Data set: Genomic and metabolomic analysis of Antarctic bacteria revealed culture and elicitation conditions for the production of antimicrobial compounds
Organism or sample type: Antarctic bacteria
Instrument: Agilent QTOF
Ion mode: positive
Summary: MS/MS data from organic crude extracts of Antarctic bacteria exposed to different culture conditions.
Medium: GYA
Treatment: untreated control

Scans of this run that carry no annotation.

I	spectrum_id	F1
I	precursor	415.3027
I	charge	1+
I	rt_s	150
# mz|Height
326.971|32
415.304|999
//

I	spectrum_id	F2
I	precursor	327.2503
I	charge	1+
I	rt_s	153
# mz|Height
67.073|569
71.903|504
86.115|366
97.080|999
98.077|677
137.076|319
182.991|235
244.091|218
//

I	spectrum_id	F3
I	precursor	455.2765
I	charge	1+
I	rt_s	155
# mz|Height
93.071|63
102.089|225
102.111|10
455.274|999
//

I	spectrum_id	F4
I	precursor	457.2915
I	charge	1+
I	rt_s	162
# mz|Height
72.078|60
89.060|56
127.108|16
132.079|50
146.057|23
152.102|21
178.063|37
213.071|36
249.006|13
269.146|51
315.184|49
373.211|36
441.239|37
457.291|999
//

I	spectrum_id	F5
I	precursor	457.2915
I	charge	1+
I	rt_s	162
# mz|Height
69.032|484
72.078|831
73.065|182
97.077|658
97.098|453
109.104|174
147.078|358
184.107|853
200.070|420
230.083|338
230.138|421
236.129|241
255.213|264
457.298|999
//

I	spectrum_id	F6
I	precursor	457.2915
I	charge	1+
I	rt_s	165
# mz|Height
64.976|5
100.923|6
391.916|5
457.292|999
//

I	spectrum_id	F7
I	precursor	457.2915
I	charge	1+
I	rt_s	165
# mz|Height
84.076|52
122.068|37
140.061|31
209.072|24
241.111|17
280.298|76
356.284|9
429.029|27
457.290|999
//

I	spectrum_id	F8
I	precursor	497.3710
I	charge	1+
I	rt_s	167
# mz|Height
236.246|7
266.113|21
291.752|44
381.302|10
480.392|17
494.991|7
495.338|19
497.368|999
//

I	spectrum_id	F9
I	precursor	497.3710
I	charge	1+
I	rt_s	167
# mz|Height
133.084|54
213.034|15
319.279|8
402.334|26
464.340|31
497.369|999
//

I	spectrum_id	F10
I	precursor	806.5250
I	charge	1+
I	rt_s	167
# mz|Height
184.087|24
268.137|49
545.281|21
565.503|22
565.561|155
567.316|66
653.468|68
658.418|27
693.130|41
765.448|29
794.953|26
801.608|17
803.016|26
806.531|999
//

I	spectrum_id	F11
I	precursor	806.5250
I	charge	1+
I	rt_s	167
# mz|Height
184.068|311
201.126|50
262.152|67
287.170|49
302.120|87
390.240|63
447.291|87
508.377|74
557.264|49
565.565|154
566.569|91
646.329|47
734.446|59
806.526|999
//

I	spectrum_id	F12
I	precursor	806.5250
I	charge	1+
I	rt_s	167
# mz|Height
85.065|164
110.098|145
181.125|133
184.073|375
185.074|128
238.188|159
258.044|264
281.294|124
327.333|196
395.400|125
401.205|192
536.277|131
566.302|129
806.525|999
//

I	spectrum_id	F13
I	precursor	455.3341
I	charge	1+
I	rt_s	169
# mz|Height
455.237|13
455.335|999
//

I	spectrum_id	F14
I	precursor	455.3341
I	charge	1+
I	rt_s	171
# mz|Height
455.334|999
455.421|7
455.798|15
//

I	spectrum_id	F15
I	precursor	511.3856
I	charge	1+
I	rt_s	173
# mz|Height
133.087|323
163.073|450
221.125|113
363.245|196
364.228|155
424.272|46
494.365|170
511.379|999
//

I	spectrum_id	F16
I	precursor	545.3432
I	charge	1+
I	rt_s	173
# mz|Height
99.083|20
251.168|19
310.838|15
319.198|44
323.112|24
326.277|20
410.755|21
413.347|20
545.344|999
//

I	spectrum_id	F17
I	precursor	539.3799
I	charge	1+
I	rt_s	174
# mz|Height
87.044|116
159.081|122
297.236|82
301.298|36
321.163|43
385.297|65
404.301|60
405.755|60
479.347|51
536.329|82
537.530|43
539.380|999
//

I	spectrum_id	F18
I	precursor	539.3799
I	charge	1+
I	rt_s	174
# mz|Height
72.092|41
87.041|59
97.104|110
160.028|61
241.189|46
248.082|83
268.007|69
308.076|106
308.204|129
465.272|44
512.938|133
523.121|110
537.093|80
539.381|999
//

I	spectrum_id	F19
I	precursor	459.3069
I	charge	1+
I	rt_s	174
# mz|Height
157.121|196
195.056|418
236.085|183
336.347|131
360.321|108
459.309|999
//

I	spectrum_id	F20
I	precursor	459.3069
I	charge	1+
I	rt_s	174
# mz|Height
57.069|153
179.068|92
211.136|49
236.112|149
239.128|38
282.043|133
299.148|166
306.120|84
339.990|128
398.161|203
442.775|14
457.048|47
459.310|999
//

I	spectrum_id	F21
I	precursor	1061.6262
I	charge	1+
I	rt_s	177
# mz|Height
101.113|9
413.176|7
537.138|7
581.388|5
683.000|5
751.361|8
770.355|5
824.551|19
868.563|5
985.240|5
1061.631|999
//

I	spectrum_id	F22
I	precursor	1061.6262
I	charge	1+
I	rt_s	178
# mz|Height
59.051|5
157.124|6
331.245|12
561.240|9
645.415|7
703.861|6
742.464|7
770.470|7
778.279|9
801.468|10
1055.847|5
1058.140|6
1058.590|6
1061.632|999
//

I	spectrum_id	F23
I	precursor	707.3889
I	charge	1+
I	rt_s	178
# mz|Height
55.054|25
97.097|29
145.067|29
175.130|39
254.018|20
351.204|22
452.294|21
453.379|24
537.490|56
577.287|52
693.458|52
701.499|15
703.181|25
707.392|999
//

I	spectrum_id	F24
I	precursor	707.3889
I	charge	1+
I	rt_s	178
# mz|Height
87.041|55
140.067|102
147.104|45
255.206|90
269.161|46
293.205|76
333.199|45
373.243|85
425.151|51
481.253|90
566.518|58
661.444|79
691.450|43
707.389|999
//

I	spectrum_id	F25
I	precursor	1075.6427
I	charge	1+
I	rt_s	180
# mz|Height
117.088|12
239.123|18
269.319|8
714.505|6
753.457|11
815.480|10
968.597|9
1020.510|12
1068.649|9
1072.077|7
1075.644|999
//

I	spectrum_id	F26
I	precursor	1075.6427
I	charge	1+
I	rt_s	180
# mz|Height
87.045|39
179.005|18
347.039|10
549.252|15
586.259|12
619.374|12
714.487|8
715.513|13
806.774|8
928.587|14
939.832|11
942.506|5
1071.206|7
1075.645|999
//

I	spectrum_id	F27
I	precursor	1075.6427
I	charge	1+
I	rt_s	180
# mz|Height
59.047|28
87.041|106
160.037|29
203.124|18
376.857|24
457.193|19
496.231|15
570.259|16
683.451|15
807.346|19
815.499|17
882.565|15
1014.654|27
1075.643|999
//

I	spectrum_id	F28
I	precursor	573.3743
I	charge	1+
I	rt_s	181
# mz|Height
118.081|9
327.164|16
384.204|8
469.316|15
510.338|8
556.401|7
573.373|999
//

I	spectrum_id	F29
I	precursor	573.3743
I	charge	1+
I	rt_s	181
# mz|Height
80.951|73
95.012|60
110.091|255
132.982|139
143.050|73
233.077|93
265.138|85
289.095|122
291.191|113
297.064|176
319.197|159
507.299|129
527.353|76
573.375|999
//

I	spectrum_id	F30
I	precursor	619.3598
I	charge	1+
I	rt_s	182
# mz|Height
111.051|7
121.062|9
140.070|12
304.132|18
495.358|7
616.478|5
616.753|5
619.359|999
//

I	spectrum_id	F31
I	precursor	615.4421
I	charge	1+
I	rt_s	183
# mz|Height
106.076|66
171.088|128
329.309|109
576.779|35
584.445|40
598.371|137
598.398|111
599.393|56
611.996|36
615.442|999
//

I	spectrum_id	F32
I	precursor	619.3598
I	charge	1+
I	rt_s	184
# mz|Height
120.085|29
166.086|120
299.153|16
380.223|32
391.204|34
392.210|98
586.517|11
601.424|34
610.378|20
616.760|7
617.069|39
619.358|999
//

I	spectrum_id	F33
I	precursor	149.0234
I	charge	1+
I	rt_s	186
# mz|Height
93.035|195
107.050|37
121.027|174
133.011|44
134.065|265
149.026|999
//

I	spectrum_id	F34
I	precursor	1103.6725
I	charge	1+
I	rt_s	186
# mz|Height
650.985|5
938.614|5
1103.680|999
//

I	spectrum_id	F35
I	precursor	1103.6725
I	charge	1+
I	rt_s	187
# mz|Height
57.034|17
59.050|22
89.056|10
340.139|11
402.193|14
547.207|16
555.164|10
603.372|11
604.264|14
863.659|11
910.594|17
956.598|11
956.630|23
1103.676|999
//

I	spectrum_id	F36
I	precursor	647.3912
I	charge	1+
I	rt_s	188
# mz|Height
647.394|999
647.688|5
//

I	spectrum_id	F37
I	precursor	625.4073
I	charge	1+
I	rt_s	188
# mz|Height
105.070|999
106.072|84
607.405|30
625.409|750
//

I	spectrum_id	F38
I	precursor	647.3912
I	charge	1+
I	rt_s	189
# mz|Height
374.190|12
647.393|999
//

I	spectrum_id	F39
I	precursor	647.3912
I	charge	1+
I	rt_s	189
# mz|Height
85.100|59
95.047|68
106.076|174
114.059|80
391.144|155
431.296|69
500.883|26
517.342|28
592.419|25
630.595|35
647.393|999
//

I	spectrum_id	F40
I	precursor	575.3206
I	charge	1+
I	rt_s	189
# mz|Height
133.083|6
189.038|9
218.153|9
239.236|10
529.422|6
535.452|12
575.321|999
//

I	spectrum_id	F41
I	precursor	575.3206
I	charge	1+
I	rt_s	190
# mz|Height
166.879|7
266.957|7
312.302|26
334.201|22
439.447|8
500.433|18
572.989|5
575.321|999
//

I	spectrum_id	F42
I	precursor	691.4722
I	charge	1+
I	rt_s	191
# mz|Height
97.120|15
435.238|152
435.308|14
436.236|28
436.255|26
453.239|9
555.910|6
572.437|13
579.147|19
591.394|40
657.594|17
688.522|9
688.818|16
691.473|999
//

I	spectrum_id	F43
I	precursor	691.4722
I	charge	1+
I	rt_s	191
# mz|Height
85.100|39
255.207|52
259.200|52
274.949|37
321.199|35
323.248|29
327.766|68
391.258|34
435.231|779
436.237|233
437.231|82
516.569|25
688.805|30
691.470|999
//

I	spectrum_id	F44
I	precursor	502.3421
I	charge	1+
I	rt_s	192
# mz|Height
147.067|629
176.103|306
220.190|357
278.091|335
371.104|317
390.233|189
393.156|585
446.280|720
449.216|999
449.794|137
450.218|869
451.253|166
489.049|608
//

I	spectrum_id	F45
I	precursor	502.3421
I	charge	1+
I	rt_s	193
# mz|Height
73.049|170
150.041|61
337.102|144
359.314|87
390.219|408
391.212|140
392.217|67
393.162|999
393.814|68
394.153|205
446.295|172
447.274|191
449.223|188
449.662|139
//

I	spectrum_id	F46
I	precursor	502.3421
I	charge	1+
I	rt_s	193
# mz|Height
57.067|428
81.028|272
105.072|125
109.095|376
264.108|276
277.169|168
278.099|241
279.100|251
281.039|418
334.155|999
335.156|454
390.214|134
391.224|383
393.151|128
//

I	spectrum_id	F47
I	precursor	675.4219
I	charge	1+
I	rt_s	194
# mz|Height
555.355|6
675.425|999
//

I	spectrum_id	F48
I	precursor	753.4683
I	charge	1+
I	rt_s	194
# mz|Height
88.086|22
100.084|14
102.065|21
161.085|9
712.377|22
719.708|9
753.466|999
//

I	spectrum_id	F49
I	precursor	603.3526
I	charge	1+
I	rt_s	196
# mz|Height
158.910|8
319.259|8
319.801|10
603.356|999
//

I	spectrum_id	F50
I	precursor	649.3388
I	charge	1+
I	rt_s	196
# mz|Height
105.073|32
117.089|11
265.285|6
266.183|12
345.227|30
356.130|6
459.793|7
470.368|9
495.516|7
501.450|21
541.573|12
625.023|7
645.465|6
649.340|999
//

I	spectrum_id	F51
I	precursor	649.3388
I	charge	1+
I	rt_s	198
# mz|Height
109.026|34
378.890|16
427.133|41
469.324|21
505.075|49
536.077|7
536.325|8
547.320|46
633.464|59
640.222|25
649.346|999
//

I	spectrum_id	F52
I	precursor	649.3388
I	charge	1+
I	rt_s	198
# mz|Height
72.881|30
81.030|86
222.159|34
293.173|36
301.210|42
304.964|32
459.727|21
502.431|21
608.493|86
631.445|34
633.463|46
634.447|35
645.134|32
649.340|999
//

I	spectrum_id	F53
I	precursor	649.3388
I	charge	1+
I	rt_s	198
# mz|Height
57.030|667
67.053|851
90.978|789
105.069|999
113.061|607
135.116|663
199.116|411
221.084|334
281.046|347
326.954|280
358.267|358
390.123|248
595.472|734
647.068|219
//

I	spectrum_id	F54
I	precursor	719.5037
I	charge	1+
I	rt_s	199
# mz|Height
272.173|27
359.256|17
435.233|349
436.239|86
583.884|48
584.159|14
586.012|45
625.410|22
631.326|53
659.478|21
719.507|999
//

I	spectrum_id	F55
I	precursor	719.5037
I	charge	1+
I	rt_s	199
# mz|Height
58.065|35
255.213|86
372.063|52
435.237|999
436.236|338
437.238|54
453.240|31
561.423|39
715.087|45
719.502|572
//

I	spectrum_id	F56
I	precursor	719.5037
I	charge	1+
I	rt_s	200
# mz|Height
379.175|40
435.235|999
436.237|252
437.239|108
453.247|40
454.243|41
//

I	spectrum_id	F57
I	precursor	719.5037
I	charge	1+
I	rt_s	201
# mz|Height
435.234|657
436.236|165
719.505|999
//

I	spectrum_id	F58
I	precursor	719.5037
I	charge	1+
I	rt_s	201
# mz|Height
435.233|999
436.237|293
437.236|70
453.242|76
//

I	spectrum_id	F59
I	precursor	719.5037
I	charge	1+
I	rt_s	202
# mz|Height
345.091|27
355.067|48
356.771|171
371.098|121
435.232|117
436.235|32
717.196|36
717.771|26
719.501|999
//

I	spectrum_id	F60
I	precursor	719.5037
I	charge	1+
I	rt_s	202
# mz|Height
87.044|125
173.052|100
233.170|126
243.156|81
329.244|97
399.247|87
435.235|435
436.236|366
661.570|80
663.433|50
678.435|63
714.042|104
717.013|113
719.504|999
//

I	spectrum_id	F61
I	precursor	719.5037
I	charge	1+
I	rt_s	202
# mz|Height
81.069|91
89.055|95
123.086|118
133.082|68
241.231|63
251.119|114
269.992|92
435.228|999
436.237|354
437.240|230
453.246|110
463.261|70
509.382|133
685.560|91
//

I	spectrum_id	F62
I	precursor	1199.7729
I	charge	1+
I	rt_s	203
# mz|Height
219.172|12
1199.778|999
//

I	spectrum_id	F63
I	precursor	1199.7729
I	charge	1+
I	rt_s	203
# mz|Height
219.174|34
1199.780|999
//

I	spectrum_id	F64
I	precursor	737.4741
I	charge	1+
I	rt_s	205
# mz|Height
314.683|8
737.477|999
//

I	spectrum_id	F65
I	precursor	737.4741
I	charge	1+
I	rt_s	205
# mz|Height
254.717|5
541.815|8
682.549|7
737.478|999
//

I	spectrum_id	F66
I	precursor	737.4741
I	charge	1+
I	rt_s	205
# mz|Height
120.076|16
171.098|19
235.093|10
405.276|20
436.488|11
498.421|8
721.954|15
733.979|7
734.380|5
737.476|999
//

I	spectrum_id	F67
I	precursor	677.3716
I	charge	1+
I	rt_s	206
# mz|Height
74.097|48
175.132|16
177.105|22
221.136|39
239.236|66
286.218|15
293.223|16
308.218|103
341.011|17
361.267|62
421.378|19
563.345|25
597.379|22
677.376|999
//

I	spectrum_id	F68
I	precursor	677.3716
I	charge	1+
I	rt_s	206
# mz|Height
81.032|49
133.088|51
209.197|59
214.111|86
219.171|119
364.090|51
453.166|62
454.182|86
505.333|60
509.252|56
510.235|63
530.343|86
632.398|54
677.378|999
//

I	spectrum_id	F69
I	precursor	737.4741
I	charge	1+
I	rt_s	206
# mz|Height
374.715|21
428.874|120
737.473|999
//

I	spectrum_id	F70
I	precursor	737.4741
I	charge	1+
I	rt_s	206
# mz|Height
95.084|46
131.072|24
192.121|42
318.776|23
330.243|54
334.323|39
361.146|23
377.311|55
465.897|42
523.470|24
602.435|48
726.188|28
734.795|32
737.473|999
//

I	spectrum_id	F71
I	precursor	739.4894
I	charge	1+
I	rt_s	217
# mz|Height
214.208|14
300.285|10
411.682|9
503.134|9
596.087|6
739.491|999
//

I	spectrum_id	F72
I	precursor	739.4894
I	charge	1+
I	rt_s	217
# mz|Height
58.074|14
81.070|35
131.068|6
197.871|10
207.032|10
240.269|12
285.264|8
324.892|8
364.234|9
530.224|8
675.466|6
735.554|6
735.826|15
739.487|999
//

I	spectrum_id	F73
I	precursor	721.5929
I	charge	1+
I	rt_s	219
# mz|Height
113.057|12
279.974|5
469.908|8
611.635|7
678.110|16
684.546|11
686.449|9
721.594|999
//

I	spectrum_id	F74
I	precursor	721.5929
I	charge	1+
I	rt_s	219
# mz|Height
117.089|46
257.216|10
271.705|52
345.235|46
354.338|23
420.236|10
462.320|24
479.662|13
487.314|17
525.362|18
667.381|9
707.542|12
717.639|13
721.594|999
//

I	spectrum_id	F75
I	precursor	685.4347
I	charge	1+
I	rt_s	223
# mz|Height
416.898|5
685.438|999
//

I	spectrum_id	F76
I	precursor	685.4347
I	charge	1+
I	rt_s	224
# mz|Height
685.438|999
685.669|7
//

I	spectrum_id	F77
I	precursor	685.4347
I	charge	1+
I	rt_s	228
# mz|Height
506.480|6
685.440|999
//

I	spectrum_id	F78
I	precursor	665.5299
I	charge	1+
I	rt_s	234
# mz|Height
99.880|13
115.075|61
341.031|42
354.339|13
356.365|53
450.263|26
608.391|11
609.397|23
612.423|24
660.839|26
665.528|999
//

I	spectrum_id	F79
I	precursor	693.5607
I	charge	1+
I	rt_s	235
# mz|Height
161.119|9
390.040|5
503.082|10
507.416|5
542.749|15
689.420|5
690.165|6
693.562|999
//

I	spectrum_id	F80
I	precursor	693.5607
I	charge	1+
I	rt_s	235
# mz|Height
83.089|60
137.129|33
145.122|66
257.222|32
266.018|9
306.172|19
335.333|18
354.266|27
409.265|11
450.358|22
476.135|17
552.353|13
689.248|15
693.560|999
//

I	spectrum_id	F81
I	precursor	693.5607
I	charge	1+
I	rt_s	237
# mz|Height
57.035|39
87.046|80
245.166|38
283.004|21
311.297|73
355.987|32
379.227|11
391.214|33
453.282|21
485.197|51
627.336|47
631.368|23
672.686|30
693.564|999
//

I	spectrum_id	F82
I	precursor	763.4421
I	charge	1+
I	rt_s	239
# mz|Height
102.128|63
198.973|70
364.237|999
365.248|175
366.245|105
413.207|45
456.775|59
630.709|35
755.079|102
//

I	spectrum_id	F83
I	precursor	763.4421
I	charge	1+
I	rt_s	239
# mz|Height
81.029|130
100.937|109
102.126|166
114.088|175
198.970|443
216.919|78
228.203|41
364.236|999
365.243|196
366.249|314
423.195|46
552.510|90
668.492|82
700.294|42
//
